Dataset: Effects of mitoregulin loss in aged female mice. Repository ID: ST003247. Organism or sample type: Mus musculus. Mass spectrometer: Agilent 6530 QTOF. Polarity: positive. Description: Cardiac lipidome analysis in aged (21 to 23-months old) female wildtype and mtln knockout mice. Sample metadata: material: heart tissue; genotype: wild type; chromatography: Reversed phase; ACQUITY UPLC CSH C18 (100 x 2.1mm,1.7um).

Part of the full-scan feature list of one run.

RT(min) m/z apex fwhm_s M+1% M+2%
10.72 124.087 1.7e3 75 - -
10.74 213.190 1.7e3 64 - -
10.78 685.436 1.8e3 28 55 -
10.81 661.477 3.2e3 9 - -
10.82 621.629 1.9e3 7 56 -
10.83 173.079 1.7e3 18 - -
10.83 722.750 1.7e3 7 - -
10.84 305.157 2.6e3 28 - -
10.84 708.735 1.7e3 7 47 -
10.85 846.637 6.6e3 9 67 23
10.85 862.615 2.3e3 9 70 -
10.87 824.655 8.4e3 9 58 19
10.88 413.267 2.1e3 26 - -
10.92 674.586 2.9e3 7 46 25
10.94 636.629 1.7e4 7 44 13
10.94 737.750 4.0e3 9 58 18
10.94 618.619 2.7e3 6 50 19
10.95 723.735 4.7e3 9 55 -
10.95 642.636 1.7e3 7 49 -
11.03 1028.789 2.4e3 9 65 47
11.04 1126.748 1.6e4 6 78 33
11.04 1196.825 9.3e3 6 83 40
11.04 843.725 6.9e3 6 50 19
11.04 1210.843 6.6e3 6 83 40
11.04 846.696 5.0e3 7 55 23
11.04 994.823 3.2e3 7 74 31
11.06 797.644 4.0e3 6 62 23
11.06 502.319 2.4e3 11 - -
11.06 841.667 1.9e3 9 - -
11.06 969.521 1.9e3 8 63 -
11.07 872.710 4.4e3 6 60 19
11.07 197.081 4.2e3 6 - -
11.07 842.696 4.1e3 9 - -
11.07 810.601 2.8e3 10 - -
11.07 884.744 2.4e3 6 53 -
11.08 792.561 3.0e3 9 55 -
11.08 896.748 2.5e3 9 88 82
11.08 887.616 1.7e3 7 79 32
11.09 289.292 2.7e3 26 - -
11.10 642.604 3.2e3 6 52 22
11.21 317.145 1.6e4 69 - -
11.21 261.131 8.5e3 31 - -
11.21 217.105 8.0e3 30 11 -
11.22 225.209 7.5e3 31 - -
11.22 173.079 1.8e3 29 - -
11.24 681.627 2.9e3 7 49 16
11.24 760.765 2.3e3 7 54 21
11.24 746.750 2.3e3 7 59 -
11.26 659.645 3.9e3 7 54 18
11.26 413.267 2.0e3 26 - -
11.28 227.206 3.2e3 31 - -
11.28 242.284 2.8e3 154 - -
11.30 239.224 6.2e3 30 17 -
11.30 1224.854 2.5e3 6 76 45
11.30 1238.870 1.9e3 6 78 38
11.32 737.748 6.9e3 6 58 16
11.32 751.764 6.2e3 9 60 15
11.32 688.605 3.6e3 6 50 29
11.32 1154.777 2.4e3 6 74 37
11.33 650.645 2.4e4 6 47 12
11.33 632.634 3.1e3 7 54 22
11.33 656.651 2.6e3 6 58 -
11.36 241.221 2.3e3 31 - -
11.40 331.161 9.7e3 31 - -
11.42 828.651 3.5e3 6 57 -
11.42 305.157 3.1e3 28 - -
11.43 782.630 2.0e3 6 63 -
11.45 318.148 2.3e3 34 - -
11.47 816.625 1.9e3 6 - -
11.51 211.193 4.1e3 32 - -
11.60 1512.986 2.8e3 6 81 46
11.61 1014.754 3.2e3 6 74 35
11.62 1567.966 5.5e3 7 84 47
11.62 837.601 1.8e3 21 - -
11.62 1589.942 1.7e3 6 108 56
11.64 1545.977 1.1e4 7 116 52
11.64 839.668 6.3e3 10 - -
11.64 603.441 4.6e3 6 52 24
11.64 801.639 4.0e3 10 65 27
11.64 109.101 3.5e3 8 - -
11.64 259.242 2.7e3 7 - -
11.64 205.194 2.7e3 6 - -
11.64 821.624 2.4e3 11 - -
11.64 217.194 2.3e3 4 - -
11.64 507.348 1.9e3 6 47 -
11.64 699.536 1.8e3 7 71 -
11.65 894.734 1.2e4 10 63 -
11.65 713.551 7.2e3 6 53 19
11.65 645.489 6.5e3 6 50 -
11.65 854.695 5.7e3 10 60 25
11.65 455.316 5.4e3 6 35 -
11.65 535.379 5.3e3 6 46 24
11.65 467.317 4.8e3 6 36 -
11.65 577.425 4.3e3 6 42 24
11.65 659.504 4.0e3 6 51 -
11.65 399.253 3.6e3 6 37 -
11.65 792.557 3.5e3 9 53 -
11.65 815.235 3.3e3 6 - -
11.65 671.503 3.2e3 6 - -
11.65 763.604 2.9e3 6 - -
